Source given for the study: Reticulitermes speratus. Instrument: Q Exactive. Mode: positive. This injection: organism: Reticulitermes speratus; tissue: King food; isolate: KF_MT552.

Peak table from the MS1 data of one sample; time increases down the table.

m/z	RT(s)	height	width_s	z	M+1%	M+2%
413.2192	1194	5.9e4	16	-	-	-
388.3420	1194	4.4e4	58	-	-	-
508.2757	1194	4.1e4	42	-	-	-
427.2630	1196	1.5e5	14	1	36	-
540.1692	1196	8.1e4	14	-	-	-
446.1879	1196	6.9e4	12	1	47	-
516.2758	1196	6.0e4	22	-	-	-
509.2402	1196	5.0e4	16	-	-	-
538.2570	1196	4.5e4	14	-	-	-
377.2009	1196	4.4e4	20	-	-	-
488.3953	1196	4.1e4	12	-	-	-
454.2644	1196	4.1e4	22	-	-	-
346.2222	1196	4.1e4	8	-	-	-
487.3211	1197	2.2e5	14	1	35	-
425.2749	1197	1.9e5	14	1	29	-
308.2941	1197	1.5e5	14	-	-	-
304.3050	1197	1.3e5	12	-	-	-
304.1883	1197	1.2e5	21	-	-	-
456.2162	1197	1.1e5	22	-	-	-
687.2017	1197	8.9e4	56	-	-	-
287.2048	1197	8.8e4	23	-	-	-
304.1977	1197	8.6e4	14	-	-	-
458.2421	1197	7.4e4	18	-	-	-
339.2894	1197	7.2e4	22	-	-	-
498.2282	1197	6.9e4	18	-	-	-
766.5042	1197	5.7e4	10	-	-	-
352.1965	1197	5.6e4	38	-	-	-
717.4896	1197	4.8e4	37	-	-	-
461.2206	1197	4.5e4	24	-	-	-
524.2047	1197	4.3e4	16	-	-	-
262.0692	1197	4.0e4	56	-	-	-
459.2251	1199	9.9e4	14	-	-	-
478.1984	1199	8.7e4	14	-	-	-
423.7768	1199	6.6e4	43	-	-	-
395.2559	1199	6.5e4	14	-	-	-
304.2938	1199	6.2e4	41	-	-	-
434.2748	1199	5.7e4	22	-	-	-
265.2526	1199	4.8e4	16	-	-	-
490.3016	1199	4.4e4	20	-	-	-
550.3225	1199	4.3e4	86	-	-	-
280.0967	1202	2.4e5	172	-	-	-
350.9822	1202	1.8e5	12	-	-	-
393.0657	1202	1.8e5	12	-	-	-
377.0185	1202	1.3e5	12	-	-	-
359.9469	1202	1.1e5	12	-	-	-
238.0636	1202	9.0e4	16	-	-	-
364.9864	1202	8.7e4	12	-	-	-
359.9936	1202	8.1e4	24	-	-	-
334.9593	1202	6.7e4	30	-	-	-
514.4468	1202	4.4e4	62	-	-	-
249.1546	1202	3.9e4	111	-	-	-
498.4520	1204	1.0e5	62	1	41	-
495.2519	1204	5.0e4	33	-	-	-
458.1619	1204	4.3e4	69	-	-	-
378.9779	1206	1.9e5	12	-	-	-
384.3470	1206	1.4e5	38	-	-	-
716.4868	1206	7.8e4	47	-	-	-
350.9466	1206	5.8e4	20	-	-	-
304.2767	1208	7.8e4	119	-	-	-
304.3125	1208	7.7e4	43	-	-	-
338.3419	1208	6.8e4	44	-	-	-
423.2429	1208	5.4e4	23	-	-	-
468.2802	1208	4.8e4	63	-	-	-
430.2434	1208	4.0e4	59	-	-	-
834.2392	1210	4.7e4	35	-	-	-
442.2744	1212	5.5e4	13	-	-	-
249.1847	1212	4.8e4	40	-	-	-
287.0741	1214	7.5e4	115	-	-	-
390.3214	1214	5.0e4	21	-	-	-
454.2751	1217	9.7e4	7	-	-	-
435.2431	1217	6.3e4	15	-	-	-
355.2844	1217	4.2e4	58	-	-	-
349.9972	1219	5.3e4	38	-	-	-
456.4050	1221	5.4e4	34	-	-	-
358.3319	1221	4.4e4	18	-	-	-
436.2182	1221	4.2e4	31	-	-	-
416.2279	1221	3.9e4	60	-	-	-
335.2219	1223	4.3e4	143	-	-	-
223.1485	1225	1.1e5	214	-	-	-
533.3403	1225	4.5e4	13	-	-	-
232.0060	1225	4.2e4	82	-	-	-
315.1797	1225	4.0e4	36	-	-	-
304.1959	1227	1.2e5	32	-	-	-
356.2793	1227	5.6e4	20	-	-	-
476.3950	1227	4.5e4	9	-	-	-
404.1916	1227	4.2e4	13	-	-	-
360.2382	1227	4.0e4	54	-	-	-
573.9000	1228	1.8e5	5	-	-	-
343.1737	1228	5.4e4	173	-	-	-
364.2331	1228	5.1e4	121	-	-	-
430.3528	1228	4.6e4	26	-	-	-
308.0125	1228	4.0e4	62	-	-	-
476.2858	1230	6.3e4	29	-	-	-
272.2219	1232	1.7e5	11	-	-	-
254.2115	1232	1.3e5	15	-	-	-
304.2975	1232	9.6e4	30	-	-	-
386.3263	1232	6.1e4	9	-	-	-
230.1237	1232	6.0e4	34	-	-	-
313.0279	1232	5.7e4	50	-	-	-
388.1964	1232	4.7e4	102	-	-	-
